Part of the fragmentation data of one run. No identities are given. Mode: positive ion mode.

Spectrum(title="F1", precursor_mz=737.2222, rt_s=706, data=[(117.096,7856),(175.138,6753),(402.264,9321),(409.271,9199),(431.284,8965),(438.291,8516),(447.298,7202),(460.306,10000),(467.313,8057),(489.327,8286),(496.333,8442),(518.346,7104),(679.462,7148),(723.494,7349)])

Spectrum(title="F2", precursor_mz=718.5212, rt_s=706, data=[(117.096,7866),(175.138,6348),(380.250,6694),(389.253,8330),(409.269,9629),(438.292,8901),(447.295,9658),(467.312,9355),(496.334,8794),(505.337,10000),(525.354,6279),(563.379,7935),(621.422,8096),(679.463,9727)])

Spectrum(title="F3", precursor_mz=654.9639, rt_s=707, data=[(117.097,10000),(133.090,6162),(226.955,6489),(388.243,6069),(395.251,6396),(446.287,5981),(460.304,7144),(467.316,6367),(497.320,8154),(525.355,6162),(540.363,5981),(569.382,6069),(621.422,6133),(652.442,6992)])

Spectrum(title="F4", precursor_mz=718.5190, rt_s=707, data=[(117.096,9014),(175.137,5918),(380.249,5156),(389.253,6621),(409.271,6636),(438.291,8853),(447.293,10000),(467.311,7520),(496.331,6270),(505.337,8774),(525.351,5088),(563.378,6694),(621.421,6074),(679.460,6538)])

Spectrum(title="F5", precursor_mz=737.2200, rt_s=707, data=[(117.095,7231),(402.262,7842),(409.270,8208),(431.283,10000),(433.281,7495),(438.289,8164),(447.294,7451),(460.304,8682),(467.313,7056),(489.322,8364),(496.332,6157),(518.341,7905),(547.367,6401),(679.461,6440)])

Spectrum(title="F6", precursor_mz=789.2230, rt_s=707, data=[(115.081,5613),(117.095,8503),(157.127,5975),(409.268,7583),(417.271,5603),(438.288,5975),(446.288,6990),(467.313,7201),(504.330,5729),(533.350,7362),(562.366,5764),(740.175,7402),(740.511,10000),(740.844,8874)])

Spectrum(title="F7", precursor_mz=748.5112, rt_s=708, data=[(438.292,236),(725.500,8760),(725.746,297),(725.835,10000),(726.169,5659),(726.505,3245),(726.836,1268),(727.172,488),(744.847,889),(745.179,942),(745.513,644),(745.840,442),(746.168,273),(746.512,216)])

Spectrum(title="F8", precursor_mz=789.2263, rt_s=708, data=[(117.095,6844),(409.268,5655),(417.266,5989),(438.290,5509),(446.289,7825),(463.290,5519),(467.309,8753),(475.307,8847),(505.336,6609),(562.367,6776),(679.457,5999),(725.495,7919),(725.831,8242),(740.507,10000)])

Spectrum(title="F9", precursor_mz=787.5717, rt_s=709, data=[(117.095,10000),(175.136,8428),(389.248,6958),(405.245,6616),(417.266,7812),(438.287,6870),(447.292,7100),(475.306,6670),(505.329,7017),(533.345,7974),(563.373,7026),(621.415,8359),(740.172,9971),(740.503,6914)])

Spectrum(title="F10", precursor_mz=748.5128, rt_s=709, data=[(117.095,200),(725.496,9980),(725.831,10000),(726.166,7075),(726.500,3391),(726.835,1785),(727.168,518),(744.841,1462),(745.174,1527),(745.512,898),(745.841,640),(746.176,328)])

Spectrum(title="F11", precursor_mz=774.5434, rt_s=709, data=[(117.095,3283),(409.265,2455),(438.288,3503),(447.293,2914),(453.291,2539),(482.312,3635),(496.329,2919),(525.354,2525),(540.356,3087),(621.419,2684),(725.496,7359),(725.831,10000),(726.168,5357),(726.502,2441)])

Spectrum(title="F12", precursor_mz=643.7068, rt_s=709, data=[(117.095,5381),(133.090,5557),(359.227,5762),(424.277,6094),(438.283,5127),(489.326,4797),(540.351,4670),(547.359,5205),(569.378,6826),(640.414,9492),(640.910,8730),(641.426,10000),(641.676,5430),(641.915,6523)])

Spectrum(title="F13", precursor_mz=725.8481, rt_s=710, data=[(117.095,5109),(380.248,5004),(389.252,5902),(409.268,8764),(438.289,10000),(447.292,7807),(467.309,8593),(496.330,8538),(505.334,6536),(525.350,6928),(554.372,5121),(563.377,5579),(621.417,6124),(679.457,7698)])

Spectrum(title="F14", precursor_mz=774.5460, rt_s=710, data=[(389.251,2818),(395.251,2870),(438.288,4545),(453.294,3725),(467.310,2745),(482.315,3339),(511.335,3138),(540.354,3494),(569.383,2701),(621.417,2932),(725.497,6924),(725.830,10000),(726.162,5293),(767.510,2898)])

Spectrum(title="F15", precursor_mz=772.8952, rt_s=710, data=[(117.095,2861),(424.272,2810),(438.289,2637),(447.295,3147),(453.293,2747),(467.308,2822),(482.317,3274),(496.334,2771),(511.334,2350),(540.359,2605),(563.378,2395),(725.496,6914),(725.831,10000),(726.166,4463)])

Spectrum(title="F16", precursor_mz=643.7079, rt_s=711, data=[(115.078,5117),(117.095,4829),(371.243,4333),(395.258,6709),(417.272,4543),(447.285,4204),(453.296,4333),(475.306,4490),(483.308,5063),(490.325,4255),(540.358,5742),(569.378,4700),(640.407,10000),(640.916,8643)])

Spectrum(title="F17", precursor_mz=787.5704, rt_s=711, data=[(99.086,6099),(117.094,8237),(175.137,8442),(380.246,5903),(388.242,8027),(453.297,6040),(475.305,10000),(496.331,7192),(504.326,6016),(533.347,8555),(563.373,6484),(621.413,6113),(740.509,6650),(753.492,6221)])

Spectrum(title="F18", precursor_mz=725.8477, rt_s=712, data=[(117.095,4731),(380.249,5472),(389.253,5647),(409.269,8559),(438.291,9414),(447.295,7809),(467.312,10000),(496.333,8412),(505.336,6026),(525.353,6393),(554.375,5012),(563.378,5480),(621.419,6152),(679.461,7805)])

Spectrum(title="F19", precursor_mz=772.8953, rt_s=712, data=[(117.096,5376),(175.137,3374),(380.251,2886),(424.275,3306),(438.294,3950),(453.298,4138),(467.311,4229),(482.316,4553),(496.332,3015),(540.359,3306),(725.502,9756),(725.838,10000),(726.166,6387),(767.515,3169)])

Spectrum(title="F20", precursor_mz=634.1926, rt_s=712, data=[(89.064,1269),(90.982,1258),(158.969,3725),(226.956,10000),(409.268,1483),(417.262,1318),(453.298,1435),(467.312,1448),(475.310,2040),(497.339,1281),(540.872,1566),(547.366,1353),(631.187,1769),(631.406,4699)])

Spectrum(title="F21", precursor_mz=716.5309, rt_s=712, data=[(117.096,4138),(380.248,2546),(389.253,3000),(409.270,3208),(438.291,4207),(447.295,2966),(467.311,3281),(496.332,3667),(505.335,2898),(679.460,2455),(713.736,2498),(714.479,6748),(714.730,10000),(714.979,9346)])

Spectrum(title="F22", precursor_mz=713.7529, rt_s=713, data=[(99.085,5239),(117.095,9736),(233.179,5479),(380.248,5737),(389.254,6479),(409.271,8745),(438.292,7856),(447.297,7759),(467.311,10000),(496.335,7681),(505.336,7129),(525.354,5576),(554.373,6289),(563.378,6367)])

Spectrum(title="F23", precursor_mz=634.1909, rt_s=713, data=[(158.969,3889),(226.955,10000),(313.201,2119),(409.269,2043),(424.275,2451),(463.284,2194),(482.319,2421),(511.335,2375),(525.357,2587),(526.354,2178),(583.402,2889),(584.392,2451),(631.405,6308),(632.414,2437)])

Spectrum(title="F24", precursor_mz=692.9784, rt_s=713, data=[(117.095,4430),(226.953,3351),(410.254,2958),(439.281,5525),(447.294,2991),(454.284,3416),(468.299,3138),(511.336,3236),(533.349,3384),(563.379,2958),(678.453,5638),(689.457,10000),(690.454,3056),(691.473,5278)])

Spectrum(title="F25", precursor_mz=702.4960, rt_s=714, data=[(117.095,6185),(157.127,4162),(158.969,4010),(175.135,7034),(226.954,10000),(233.178,4553),(447.287,5858),(467.311,6342),(496.328,4358),(613.409,4358),(621.414,5228),(699.455,6252),(699.963,7845),(700.469,6579)])

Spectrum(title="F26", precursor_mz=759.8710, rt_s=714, data=[(117.094,4949),(175.136,4657),(409.269,4889),(431.279,6179),(438.290,4789),(447.296,4850),(467.311,4627),(489.327,4600),(496.338,5490),(518.344,5150),(737.505,5009),(740.172,10000),(740.510,8869),(740.847,4729)])

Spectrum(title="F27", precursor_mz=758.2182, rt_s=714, data=[(115.081,6699),(175.137,6421),(409.271,6382),(438.288,8613),(447.294,6187),(460.304,6406),(518.346,5879),(723.485,5796),(737.506,5757),(740.181,5879),(740.513,9224),(754.857,6367),(755.189,10000),(755.527,7837)])

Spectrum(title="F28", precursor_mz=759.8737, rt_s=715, data=[(117.095,8117),(409.268,7052),(431.282,10000),(438.291,8654),(447.295,7439),(460.304,6704),(467.308,7928),(489.324,8020),(496.335,7822),(505.335,6718),(518.344,8756),(679.463,6960),(740.179,9153),(740.510,7894)])

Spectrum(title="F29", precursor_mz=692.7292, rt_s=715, data=[(117.095,6645),(175.136,7302),(395.250,5023),(417.268,7372),(438.287,6855),(447.283,5823),(453.295,5703),(454.283,4884),(505.329,5445),(519.342,6291),(525.350,4860),(689.211,10000),(689.451,5517),(689.716,6669)])

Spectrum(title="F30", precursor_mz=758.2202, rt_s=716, data=[(117.095,7554),(175.136,8350),(409.269,8843),(431.282,8975),(433.279,6475),(438.292,7075),(460.303,10000),(467.311,7993),(489.323,7607),(496.331,7900),(518.347,6450),(525.358,6768),(737.504,7314),(755.189,8057)])

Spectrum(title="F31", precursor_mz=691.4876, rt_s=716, data=[(115.080,3108),(117.095,3008),(157.126,2993),(175.136,3926),(226.953,4111),(233.176,3784),(453.299,3135),(496.326,3108),(519.332,3008),(526.350,3459),(656.443,4124),(688.956,4873),(689.209,6157),(689.457,10000)])

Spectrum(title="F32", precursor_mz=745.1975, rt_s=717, data=[(380.248,1456),(409.270,1774),(438.292,1473),(447.294,1442),(467.312,2081),(467.815,1532),(496.331,1860),(505.339,1488),(525.354,1580),(679.462,1541),(725.502,9434),(725.834,10000),(726.171,6570),(726.506,3367)])

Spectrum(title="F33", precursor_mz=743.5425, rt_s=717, data=[(438.292,1788),(467.314,1891),(496.333,1442),(563.378,1576),(679.460,1426),(725.499,5410),(725.834,5703),(726.170,2742),(737.506,1475),(740.178,5703),(740.510,10000),(740.846,5479),(741.177,2646),(741.513,1395)])

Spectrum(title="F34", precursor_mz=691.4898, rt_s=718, data=[(99.086,4214),(117.096,10000),(157.126,3689),(175.136,3655),(186.127,3760),(226.953,6030),(432.271,3740),(482.315,3655),(519.335,4756),(533.352,3567),(534.341,3550),(679.460,3513),(689.215,6050),(689.455,9302)])

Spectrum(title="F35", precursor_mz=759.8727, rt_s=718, data=[(117.095,9022),(389.255,6787),(409.268,7554),(431.281,8345),(433.279,7585),(438.292,8424),(447.293,8605),(460.305,10000),(467.311,9010),(496.331,7850),(518.346,7162),(525.356,7754),(547.364,8460),(737.506,7808)])

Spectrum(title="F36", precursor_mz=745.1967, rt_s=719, data=[(380.248,3377),(389.253,3134),(409.271,4534),(438.291,4341),(447.295,4251),(467.310,4175),(496.334,3739),(525.354,3889),(679.458,3370),(725.500,9953),(725.835,10000),(726.170,7119),(726.505,3916),(737.506,3653)])

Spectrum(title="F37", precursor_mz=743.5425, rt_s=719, data=[(175.136,2795),(438.291,4402),(447.294,3123),(467.310,2996),(496.333,2827),(563.375,3269),(621.418,3408),(725.499,5698),(725.833,6235),(737.509,3352),(740.173,4990),(740.509,10000),(740.844,5591),(741.178,2891)])

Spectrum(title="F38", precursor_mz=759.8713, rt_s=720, data=[(409.269,7266),(431.283,9288),(433.277,5918),(438.290,7793),(447.294,6245),(460.303,9185),(467.310,6886),(489.323,10000),(496.331,7707),(505.333,6603),(518.344,6120),(547.368,6158),(563.375,5848),(737.502,6766)])

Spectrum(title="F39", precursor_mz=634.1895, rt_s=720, data=[(158.967,4285),(226.954,10000),(380.244,4202),(409.268,6319),(432.273,4433),(438.292,5533),(461.292,4661),(467.313,4942),(496.325,5108),(519.330,4628),(554.873,4533),(577.377,4235),(583.393,3809),(631.407,4121)])

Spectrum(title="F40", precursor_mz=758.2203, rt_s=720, data=[(117.096,10000),(175.136,6987),(402.260,7227),(409.268,6611),(431.279,6064),(438.289,5767),(447.294,6528),(460.304,8872),(467.310,7031),(489.323,6162),(496.329,8315),(621.419,6030),(723.488,5781),(737.501,6650)])

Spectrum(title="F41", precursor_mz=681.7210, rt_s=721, data=[(117.096,6638),(133.090,6728),(177.115,6067),(388.242,5818),(410.261,6842),(417.266,5385),(424.270,5271),(439.783,5296),(446.291,6912),(504.324,7658),(533.348,6524),(562.370,6340),(678.439,10000),(679.455,7091)])

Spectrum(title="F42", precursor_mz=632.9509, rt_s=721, data=[(158.966,4292),(226.954,10000),(380.251,3979),(409.270,4321),(438.289,5381),(467.310,4307),(490.316,3875),(496.335,3950),(496.835,3652),(525.348,4456),(548.355,3472),(554.371,3831),(583.396,3621),(631.401,6616)])

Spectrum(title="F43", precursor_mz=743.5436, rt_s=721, data=[(117.095,5918),(389.255,5938),(409.269,6851),(438.290,9888),(447.293,8101),(467.310,10000),(496.330,9204),(505.335,6113),(525.352,7373),(563.376,6948),(621.416,7178),(679.462,6079),(737.501,7285),(740.504,8647)])

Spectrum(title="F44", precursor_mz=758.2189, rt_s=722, data=[(117.096,6943),(175.136,7168),(402.258,7090),(409.268,8179),(431.282,8452),(433.276,8037),(438.288,7832),(447.294,8721),(460.300,10000),(467.308,8564),(496.329,8765),(518.342,6768),(665.443,6982),(723.484,6245)])

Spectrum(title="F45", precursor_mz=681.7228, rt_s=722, data=[(99.085,6122),(117.096,7898),(424.273,5527),(446.286,10000),(482.319,8005),(504.327,6820),(511.335,6605),(519.326,6015),(526.343,7073),(533.352,6541),(576.382,5673),(577.375,6395),(678.206,6249),(679.463,7434)])

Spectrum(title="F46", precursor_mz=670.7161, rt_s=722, data=[(117.095,6265),(417.264,5763),(497.326,5637),(504.329,8427),(505.328,5784),(533.351,5407),(540.361,6265),(562.368,5806),(569.377,7608),(620.416,5282),(656.441,6937),(667.205,9159),(667.452,10000),(667.700,8951)])

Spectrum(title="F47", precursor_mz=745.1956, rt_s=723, data=[(117.095,6634),(380.247,6992),(389.253,6712),(409.269,8852),(438.290,9781),(447.295,7628),(467.312,10000),(496.331,8947),(505.334,6869),(525.352,7970),(554.374,6114),(563.377,5735),(679.460,7095),(737.501,8448)])

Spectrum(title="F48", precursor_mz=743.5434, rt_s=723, data=[(380.249,6255),(389.251,6177),(409.269,8979),(438.291,8765),(447.294,8232),(467.311,10000),(496.332,7788),(505.335,6572),(525.353,6685),(563.378,6606),(621.418,6396),(679.459,8281),(737.501,7158),(740.498,6733)])

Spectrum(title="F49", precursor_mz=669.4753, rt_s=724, data=[(117.095,1742),(175.136,1417),(226.953,2852),(475.309,1624),(511.340,1769),(533.344,1267),(584.385,1316),(665.958,5869),(666.208,10000),(666.457,7588),(666.705,4597),(666.955,3977),(667.200,3835),(667.445,4131)])

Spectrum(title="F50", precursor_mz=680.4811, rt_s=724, data=[(115.080,4084),(117.096,3181),(439.276,3540),(460.300,3157),(475.307,4307),(482.315,5088),(526.344,3677),(555.363,3564),(576.384,3169),(577.372,3330),(677.216,4778),(677.413,10000),(677.713,3875),(678.415,4875)])

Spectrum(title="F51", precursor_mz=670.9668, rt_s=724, data=[(89.064,3611),(117.097,3691),(432.269,4522),(446.291,5206),(475.304,4537),(482.317,5074),(497.328,4696),(497.820,3880),(504.325,4121),(511.336,3892),(555.366,4039),(562.373,4791),(667.430,3744),(669.429,10000)])

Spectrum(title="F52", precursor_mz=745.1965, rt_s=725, data=[(380.248,5419),(389.254,5650),(409.271,8129),(438.291,10000),(447.295,6894),(467.312,9305),(496.333,8581),(505.337,5496),(525.355,6105),(554.371,5015),(563.378,5056),(621.418,5371),(679.462,6312),(737.506,7072)])

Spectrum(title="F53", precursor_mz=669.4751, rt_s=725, data=[(115.080,1288),(133.091,1575),(226.954,1621),(417.262,1262),(468.305,1359),(475.309,1326),(533.344,1257),(665.962,3682),(666.208,10000),(666.461,8745),(666.710,4395),(666.957,2791),(667.203,1790),(667.451,2233)])

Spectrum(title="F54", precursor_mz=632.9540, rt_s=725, data=[(117.097,6636),(158.968,4990),(226.953,10000),(380.253,5034),(409.264,7202),(409.774,5034),(432.274,4924),(438.293,5835),(461.292,5078),(467.317,8003),(496.337,7959),(525.353,6616),(554.373,4924),(631.409,6226)])

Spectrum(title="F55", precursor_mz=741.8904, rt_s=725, data=[(117.096,5298),(380.251,6367),(389.253,5986),(409.270,8218),(438.290,10000),(447.295,7480),(467.311,9287),(496.333,8872),(505.337,6162),(525.353,7236),(563.381,5322),(621.421,5771),(679.462,7500),(737.505,7817)])

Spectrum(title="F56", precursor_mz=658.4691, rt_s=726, data=[(117.095,2625),(175.137,1830),(424.273,1690),(438.287,2344),(467.312,1948),(497.334,1730),(511.340,2127),(569.380,2088),(644.933,1815),(655.945,5701),(656.194,10000),(656.441,5849),(656.692,3278),(656.949,2134)])

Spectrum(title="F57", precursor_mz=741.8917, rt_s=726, data=[(117.095,4722),(380.248,5737),(389.253,6089),(409.271,8550),(438.290,9136),(447.295,6587),(467.312,10000),(496.333,9106),(505.334,5278),(525.354,7144),(563.378,6167),(621.419,4810),(679.461,5967),(737.503,7080)])

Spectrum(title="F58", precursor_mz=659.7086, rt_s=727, data=[(115.080,4121),(117.095,5173),(409.268,4285),(417.264,5248),(438.286,5865),(467.310,4646),(525.351,4271),(533.352,4421),(540.360,5744),(540.857,4841),(569.376,4392),(656.190,8017),(656.446,10000),(656.690,5850)])

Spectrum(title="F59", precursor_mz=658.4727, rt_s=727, data=[(117.095,3163),(175.136,3773),(226.955,3044),(395.258,2780),(447.294,3295),(505.335,2756),(525.356,3795),(563.379,2806),(569.380,4249),(655.944,6051),(656.192,7758),(656.445,10000),(656.694,5242),(656.948,3736)])

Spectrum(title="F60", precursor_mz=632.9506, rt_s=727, data=[(158.969,5962),(226.954,10000),(380.248,5181),(403.251,3601),(438.291,4673),(467.312,7817),(496.330,5454),(519.332,4690),(525.350,3254),(526.351,3472),(548.355,4199),(554.375,3345),(609.388,3091),(631.400,4526)])

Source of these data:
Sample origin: Mus musculus
Acquired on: impact
Latitude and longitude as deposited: 32.84 N, 117.26 W
Infection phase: post
Health: healthy
Method: LC-MS C18 positive ESI, maXis Impact
Time: day 7 post-infection
Treatment: uninfected control
Material: feces
Extract: 50% methanol
Accession: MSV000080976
